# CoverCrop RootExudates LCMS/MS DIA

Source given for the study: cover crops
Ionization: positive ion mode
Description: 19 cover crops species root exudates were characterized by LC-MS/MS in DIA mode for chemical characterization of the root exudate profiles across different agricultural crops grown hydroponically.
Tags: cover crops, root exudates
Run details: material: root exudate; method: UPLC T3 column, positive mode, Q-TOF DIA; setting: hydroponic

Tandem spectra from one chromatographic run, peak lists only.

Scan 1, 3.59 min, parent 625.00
393.210 100
394.228 62
506.332 42
407.190 15
180.082 13
507.335 11
395.231 11
421.170 9
409.184 6
279.096 6
471.355 5
84.960 5
201.048 5
377.180 5
133.087 4
215.128 4

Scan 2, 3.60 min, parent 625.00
393.210 100
394.226 56
506.332 39
407.190 13
507.335 9
395.231 9
180.082 9
421.169 8
409.184 5
133.087 5
84.960 5
471.355 5
201.048 4

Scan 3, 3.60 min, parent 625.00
393.210 100
394.225 43
506.332 30
407.189 11
421.168 8
395.228 7
507.335 7
180.082 6
409.184 5

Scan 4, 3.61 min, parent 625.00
393.210 100
394.223 32
506.332 24
407.190 11
421.169 7
507.335 6
409.184 5
395.227 5

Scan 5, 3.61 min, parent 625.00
393.210 100
394.220 27
506.332 25
407.189 10
421.169 8
507.335 6
409.185 5
133.087 5
395.223 4

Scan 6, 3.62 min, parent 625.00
393.210 100
506.332 31
394.220 25
407.189 11
421.169 8
507.335 8
409.184 5
395.222 4

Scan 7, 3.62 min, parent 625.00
393.210 100
506.331 32
394.222 30
421.169 11
407.190 11
507.335 8
409.184 5
395.225 5
133.087 4

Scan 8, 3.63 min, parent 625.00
393.210 100
394.224 37
506.332 21
421.169 18
407.189 13
395.226 6
409.185 6
507.335 5
363.163 5
133.087 4

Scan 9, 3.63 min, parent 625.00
393.210 100
394.222 30
421.169 18
407.189 14
506.332 9
409.184 6
395.225 5
363.163 5

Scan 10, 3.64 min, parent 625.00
393.210 100
407.190 17
421.169 16
394.215 15
394.233 9
409.185 7
133.087 6
506.332 5
363.163 4
89.060 4

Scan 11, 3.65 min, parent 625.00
393.210 100
394.218 19
407.190 11
421.168 8
409.184 6

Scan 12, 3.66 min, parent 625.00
393.210 100
506.331 26
461.164 24
394.215 17
289.163 15
303.142 14
362.243 11
201.048 10
279.094 10
407.189 9
84.960 9
447.185 8
91.054 8
507.335 6
439.159 6
471.355 6
583.292 6
409.182 6

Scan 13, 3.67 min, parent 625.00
393.209 100
506.332 86
461.163 83
303.142 50
289.163 41
84.960 29
279.094 25
201.048 25
447.185 24
91.054 23
362.242 22
439.159 21
394.215 19
507.334 19
583.294 18
493.298 15
213.123 15
127.073 15

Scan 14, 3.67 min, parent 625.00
506.332 100
461.164 98
303.142 70
289.164 53
393.210 42
279.094 33
201.048 31
84.960 30
91.055 26
583.294 24
347.169 24
447.183 24
507.334 23
154.051 22
439.158 22
493.300 21
462.168 19
583.455 18

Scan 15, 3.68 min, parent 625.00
506.332 100
461.165 92
303.142 58
289.164 48
493.301 29
154.050 28
84.960 28
201.049 27
279.095 26
91.055 26
507.336 25
405.177 23
583.294 20
347.170 20
393.203 19
112.113 17
439.160 17
273.131 17

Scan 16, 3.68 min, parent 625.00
506.332 100
461.164 66
289.163 49
303.142 45
493.300 31
507.335 23
84.960 21
201.049 21
279.093 21
405.174 20
91.054 19
154.050 17
273.133 17
112.113 16
583.293 15
393.202 15
509.223 14
347.167 13

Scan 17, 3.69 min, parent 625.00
506.332 100
461.164 40
289.163 39
303.141 24
507.334 24
493.300 22
201.049 13
279.093 12
84.960 12
154.050 10
509.223 10
91.055 10
405.174 9
583.293 9
112.113 9
273.131 9
347.169 9
477.233 8

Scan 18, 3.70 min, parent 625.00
506.332 100
461.164 37
289.163 32
507.335 26
303.142 18
493.300 15
84.960 9
279.094 8
509.223 8
201.048 8
154.051 7
91.055 7
477.231 7
583.294 7
112.113 7
347.168 6
132.045 6
462.167 6

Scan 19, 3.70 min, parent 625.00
506.332 100
461.164 54
289.163 28
507.335 25
303.142 22
493.301 11
477.231 10
462.167 10
84.960 8
509.224 8
201.049 8
440.204 8
279.094 8
132.045 8
185.042 8
347.168 7
583.294 7
112.113 7

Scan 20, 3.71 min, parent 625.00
461.164 100
506.332 93
303.142 33
289.163 24
507.335 22
462.168 17
477.232 16
185.043 13
440.203 12
132.045 12
279.094 12
201.049 11
84.960 11
509.222 11
493.301 11
329.085 10
347.096 10
347.168 10

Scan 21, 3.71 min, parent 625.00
461.164 100
506.331 52
303.142 32
462.167 19
289.163 15
477.231 15
440.202 15
509.222 14
185.043 14
507.335 13
329.086 12
409.111 12
439.159 12
493.301 11
279.094 11
347.168 11
347.096 10
306.077 10

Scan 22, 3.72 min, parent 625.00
461.164 100
506.331 40
303.142 35
440.202 22
439.161 21
462.168 20
509.223 19
477.232 19
409.111 18
493.301 17
289.164 16
201.049 15
185.043 15
347.168 15
112.113 14
279.095 13
306.077 12
84.960 12

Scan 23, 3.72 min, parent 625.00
461.164 100
506.331 58
440.203 44
303.142 41
509.222 36
477.230 33
439.160 31
493.301 28
112.113 26
347.168 24
289.164 24
409.112 22
84.960 20
201.048 20
279.093 19
91.055 17
462.166 17
306.077 17

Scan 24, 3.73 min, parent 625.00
506.332 100
461.165 66
440.203 54
509.224 47
303.142 36
477.232 33
112.113 31
493.301 31
347.169 29
289.163 25
507.335 24
279.094 23
439.161 22
201.049 22
84.960 20
91.055 18
132.046 17
409.112 16

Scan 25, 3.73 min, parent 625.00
506.332 100
440.203 42
509.224 30
461.164 27
507.335 25
477.232 25
347.169 24
303.142 18
112.113 18
289.163 16
279.094 16
201.049 15
493.301 15
84.960 14
132.045 14
91.055 12
319.180 11
441.207 10

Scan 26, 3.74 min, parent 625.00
506.332 100
440.203 49
509.223 26
347.169 25
477.231 25
507.334 22
132.045 21
461.164 19
84.960 16
279.095 16
201.048 15
112.113 15
303.142 13
493.301 12
441.206 11
433.114 11
91.055 10
289.163 10

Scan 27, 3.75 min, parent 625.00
506.331 100
440.203 66
132.045 47
477.231 45
347.168 43
509.221 29
461.164 28
84.960 25
306.077 23
507.333 22
201.049 20
433.114 20
279.094 20
112.113 20
164.071 18
319.181 18
441.206 16
303.142 16

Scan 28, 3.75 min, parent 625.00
440.203 100
132.045 78
506.331 77
477.231 76
347.168 59
461.164 54
306.077 45
509.222 35
279.094 35
201.048 32
433.113 31
84.960 31
164.071 29
112.113 28
441.206 24
319.175 24
599.195 22
303.141 21

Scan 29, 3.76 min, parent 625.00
440.203 100
477.231 73
461.164 67
132.045 48
347.169 40
306.077 34
319.178 29
279.095 28
506.330 25
433.114 25
84.960 24
201.048 24
599.196 23
441.206 21
112.113 20
509.225 20
303.142 19
164.071 17

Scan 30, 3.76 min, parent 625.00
440.203 100
461.164 53
477.232 40
319.177 23
441.207 22
347.168 21
132.045 16
279.095 15
599.195 15
84.960 15
306.077 14
201.048 13
433.116 13
112.113 11
380.183 11
303.142 11
185.044 10
465.195 10

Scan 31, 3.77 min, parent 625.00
440.203 100
461.164 40
477.232 23
441.207 20
319.181 19
347.169 18
201.048 14
279.095 13
84.960 12
465.195 11
599.196 10
433.116 10
170.154 9
380.183 9
333.189 9
112.113 9
303.142 8
378.201 8

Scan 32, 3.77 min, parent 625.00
440.203 100
461.164 33
347.168 23
319.184 23
441.207 22
465.195 18
477.231 18
84.960 17
170.155 16
279.095 16
333.189 15
201.049 15
433.116 13
337.201 11
112.112 11
599.198 11
213.124 10
380.182 10

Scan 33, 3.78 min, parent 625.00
440.203 100
347.169 45
465.196 40
170.155 30
461.165 30
319.189 29
333.189 28
337.202 27
201.048 27
84.960 26
437.237 25
279.094 25
451.217 24
433.115 24
441.208 22
493.302 19
213.124 18
112.113 17

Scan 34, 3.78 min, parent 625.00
437.236 100
465.196 81
347.169 80
440.203 74
451.215 60
337.201 58
333.189 48
84.960 47
134.097 46
201.048 46
433.114 46
279.094 44
493.300 43
170.154 42
366.228 38
319.190 36
421.204 32
361.149 29

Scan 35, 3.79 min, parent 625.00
437.236 100
451.215 38
465.195 35
347.168 32
493.300 29
134.097 27
433.114 23
333.189 22
337.202 21
84.960 20
279.093 19
438.240 18
201.048 18
421.206 17
579.171 13
112.112 13
91.055 13
366.229 12

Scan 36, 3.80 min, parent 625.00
437.236 100
451.216 24
347.169 22
465.195 19
438.240 19
134.097 18
493.301 16
433.115 14
333.189 13
279.094 10
84.960 10
421.205 10
201.049 9
579.172 8
91.054 8
361.150 7
337.202 7
92.050 7

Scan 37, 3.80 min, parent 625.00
437.236 100
438.240 20
451.216 17
134.097 16
347.170 15
333.189 12
465.195 11
433.115 10
493.300 8
421.204 7
84.960 7
201.048 6
279.095 6
453.211 6
133.086 6
92.051 6
579.172 5
91.054 5

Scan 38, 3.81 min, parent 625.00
437.236 100
438.240 19
134.097 14
333.190 13
451.216 12
347.168 10
465.195 9
433.113 8
453.210 7
133.086 6
493.301 5
92.050 5
579.173 5
421.205 5
84.960 5
279.094 5
91.055 4
201.048 4

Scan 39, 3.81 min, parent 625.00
437.237 100
438.240 18
134.097 12
451.216 10
333.189 9
465.197 7
433.114 6
453.211 6
347.169 5
133.086 5
92.050 5
362.244 4
493.301 4
84.960 4

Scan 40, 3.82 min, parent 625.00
437.237 100
438.240 19
134.097 10
451.216 9
433.114 6
465.195 6
453.210 6
133.086 5
333.189 5
579.173 4

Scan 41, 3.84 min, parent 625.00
437.236 100
438.240 19
433.114 11
451.215 7
465.195 6
579.172 6
453.210 6
133.086 5

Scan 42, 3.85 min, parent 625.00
437.236 100
438.240 19
433.114 11
451.215 7
465.195 6
579.171 6
453.210 6
133.087 5

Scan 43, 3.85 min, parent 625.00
437.237 100
438.241 17
433.114 13
451.216 11
465.195 10
453.211 9
579.172 8
133.086 7

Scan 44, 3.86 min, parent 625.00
437.236 100
438.240 19
133.029 11
451.216 10
465.195 9
433.114 9
178.027 7
193.050 7
453.211 6
579.172 6
133.087 5

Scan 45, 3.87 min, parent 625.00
437.236 100
133.029 30
193.050 20
178.027 20
438.240 18
451.215 11
433.114 11
465.195 10
122.036 10
370.200 10
150.031 9
137.060 9
453.210 6
579.172 6
133.087 5
192.102 5
565.321 4

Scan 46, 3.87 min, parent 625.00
437.236 100
133.029 95
178.027 67
193.050 67
370.201 40
122.037 35
150.032 29
137.060 28
192.102 22
438.240 20
433.115 15
451.215 12
465.195 11
91.055 11
347.169 11
94.042 10
507.316 10
371.204 9

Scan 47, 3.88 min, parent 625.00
133.029 100
193.050 69
178.027 68
370.202 50
192.103 38
122.036 35
150.032 33
437.237 31
137.060 29
91.055 18
150.092 13
507.317 12
94.042 11
347.169 11
371.204 11
134.033 9
388.195 9
433.115 8

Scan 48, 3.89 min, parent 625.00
133.029 100
193.050 70
178.027 70
192.103 62
370.202 57
122.037 36
150.032 31
137.061 29
91.055 25
150.092 20
371.205 14
507.316 12
388.194 12
94.042 12
149.084 11
134.061 11
347.168 11
134.033 9

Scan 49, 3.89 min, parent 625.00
133.029 100
192.103 90
178.027 72
193.050 70
370.202 67
91.055 38
122.036 36
150.032 32
150.092 30
137.060 28
388.195 17
507.316 16
149.084 16
371.205 15
134.061 15
108.081 13
165.064 13
372.216 12

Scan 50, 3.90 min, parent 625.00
192.103 100
133.029 90
370.202 67
193.050 64
178.027 63
91.055 38
150.092 35
122.037 33
150.032 29
137.060 26
372.217 19
149.084 17
134.061 17
507.316 16
371.206 15
108.081 14
388.194 14
193.106 13

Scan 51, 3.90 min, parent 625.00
192.103 100
133.029 80
193.050 57
370.202 56
178.026 55
91.055 35
150.091 33
122.036 30
150.032 27
137.060 24
372.217 22
507.316 19
149.084 17
134.060 16
108.081 14
371.205 13
193.106 12
107.074 11

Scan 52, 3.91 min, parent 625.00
192.102 100
133.029 80
193.050 55
178.026 54
370.202 48
150.092 33
91.055 31
122.036 29
507.315 26
150.031 25
372.217 24
137.060 23
149.084 17
134.060 17
108.081 14
193.106 12
371.205 11
619.417 11

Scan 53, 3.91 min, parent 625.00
192.103 100
133.029 89
178.027 62
193.050 62
370.202 43
150.092 33
122.037 32
507.316 32
91.055 29
150.032 28
137.060 24
372.217 24
149.084 18
134.061 16
108.081 14
193.106 12
107.073 11
94.042 11

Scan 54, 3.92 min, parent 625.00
133.029 100
192.103 88
178.027 71
193.050 69
370.202 45
122.037 37
150.032 32
91.055 30
507.316 29
150.092 29
137.060 27
372.217 22
149.084 15
134.061 14
108.081 13
94.042 12
193.107 11
371.205 10

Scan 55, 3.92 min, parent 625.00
133.029 100
178.027 72
193.050 70
192.103 63
370.202 59
122.037 36
91.055 34
150.032 32
137.060 28
150.092 21
507.317 21
372.217 18
371.205 14
94.042 12
149.083 10
134.060 10
108.081 9
619.416 9

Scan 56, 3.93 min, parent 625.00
133.029 100
370.202 90
193.051 71
178.027 70
192.103 47
91.055 43
122.036 36
150.032 33
137.060 27
371.206 20
372.217 19
507.316 17
150.092 14
619.416 13
94.042 12
165.069 10
134.033 9
395.216 8

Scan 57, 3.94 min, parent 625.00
370.202 100
133.029 78
193.050 58
178.027 56
91.055 41
122.036 29
192.102 29
150.031 24
137.060 23
371.205 22
372.216 22
619.416 19
507.315 16
386.195 12
150.092 10
395.215 10
165.068 10
94.042 9

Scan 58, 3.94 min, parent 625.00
370.202 100
133.029 64
193.050 46
178.027 45
372.217 40
91.055 38
619.417 27
386.196 25
122.036 23
507.316 22
371.205 22
150.032 20
137.060 19
192.102 18
521.258 13
395.216 11
165.068 9
373.221 9

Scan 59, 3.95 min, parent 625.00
372.218 100
370.202 93
133.029 52
386.195 51
507.316 41
619.417 37
193.051 36
91.055 35
178.027 34
373.221 24
521.258 22
371.205 22
122.036 18
347.168 16
137.060 15
150.031 15
395.216 14
192.102 13

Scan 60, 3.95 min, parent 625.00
372.217 100
507.316 44
386.195 36
370.202 36
619.416 28
373.221 23
521.258 23
133.029 17
91.055 15
347.169 15
193.050 13
178.027 12
435.221 12
333.189 11
508.319 11
395.215 10
599.270 8
387.199 8

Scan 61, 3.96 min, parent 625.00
372.217 100
507.316 65
619.416 36
386.192 31
521.257 22
373.221 22
370.203 20
347.168 20
333.189 18
508.319 17
435.220 15
599.271 11
620.419 11
395.216 10
449.200 10
91.055 9
391.195 9
279.095 8

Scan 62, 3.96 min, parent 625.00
507.316 100
372.217 76
619.417 50
333.189 29
347.168 26
508.319 25
386.188 23
521.258 20
373.222 18
435.220 17
620.420 16
449.201 13
395.216 13
370.201 12
599.274 12
391.194 11
279.096 11
447.130 10

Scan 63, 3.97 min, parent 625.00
507.316 100
619.417 44
372.217 35
347.168 30
333.190 30
508.320 25
395.216 17
435.220 16
449.201 13
620.419 13
386.187 13
447.130 12
391.194 11
201.048 10
565.321 10
279.095 10
599.278 9
405.174 9

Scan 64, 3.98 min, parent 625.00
507.316 100
347.168 35
619.417 35
333.190 33
508.320 24
395.216 20
447.130 17
435.221 16
372.218 15
391.194 14
620.420 10
593.188 10
405.175 10
565.320 9
279.095 9
449.200 8
201.049 8
285.077 8

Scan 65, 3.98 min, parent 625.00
507.316 100
347.169 44
333.189 40
619.416 32
447.129 26
508.319 25
395.216 24
391.195 21
435.220 17
593.188 14
481.264 14
405.175 12
285.077 12
565.319 11
84.960 10
279.094 10
201.049 9
620.419 9

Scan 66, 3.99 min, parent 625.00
507.317 100
333.189 59
347.169 52
481.263 44
447.130 39
619.416 34
391.195 30
395.216 26
593.188 25
508.319 24
435.221 20
565.320 19
285.077 18
405.174 13
495.242 12
509.221 11
279.095 11
84.960 11

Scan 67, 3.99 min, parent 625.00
481.263 100
507.316 96
333.189 84
447.130 50
347.169 48
619.416 38
593.188 31
391.195 29
565.321 26
395.216 24
508.319 24
285.077 24
482.267 21
495.242 17
435.221 15
509.221 13
334.193 13
620.420 12

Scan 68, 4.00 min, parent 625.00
481.263 100
507.316 74
333.189 49
447.129 34
619.416 27
347.168 24
593.187 21
482.266 20
508.319 18
391.195 16
285.077 15
565.321 13
495.242 12
395.216 11
620.420 9
509.221 8
334.193 8
321.095 8

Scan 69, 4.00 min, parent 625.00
481.263 100
507.316 68
447.130 27
333.189 25
619.416 23
482.267 20
593.188 17
508.319 17
347.168 15
285.077 13
391.195 10
495.242 9
620.420 8
565.321 7
497.238 6
509.222 6
133.087 6
448.134 5

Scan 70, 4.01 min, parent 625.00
481.263 100
507.317 62
447.130 24
619.416 23
482.267 20
508.320 16
593.188 15
333.189 13
285.077 11
347.169 11
495.243 8
391.195 7
620.419 7
497.237 6
448.134 6
147.045 6
133.087 6
509.223 5

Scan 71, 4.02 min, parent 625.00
481.263 100
507.317 46
447.130 23
619.417 21
482.266 20
593.188 15
508.319 11
285.077 11
347.169 10
495.243 7
333.190 7
620.419 7
497.237 6
391.196 6
147.045 6
370.202 6
448.134 5
133.087 5

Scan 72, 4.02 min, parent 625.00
481.263 100
507.316 37
447.130 26
619.416 21
482.266 20
593.188 16
285.077 12
347.169 10
508.319 9
391.195 7
620.419 7
370.203 7
497.237 7
495.243 7
374.215 6
448.133 6
147.045 6
333.190 6

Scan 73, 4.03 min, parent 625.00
481.263 100
507.316 35
447.129 27
619.416 22
482.266 20
593.188 17
285.077 13
347.169 10
391.195 9
508.319 9
374.216 8
620.419 7
497.237 6
495.243 6
333.189 6
448.132 6
370.202 6
133.087 5

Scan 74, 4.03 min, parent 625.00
481.263 100
507.316 29
447.129 24
619.416 20
482.266 20
593.188 15
285.077 12
391.195 10
347.168 9
333.189 7
374.215 7
508.319 7
620.419 7
497.237 6
194.097 6
495.241 5
133.087 5
448.133 5
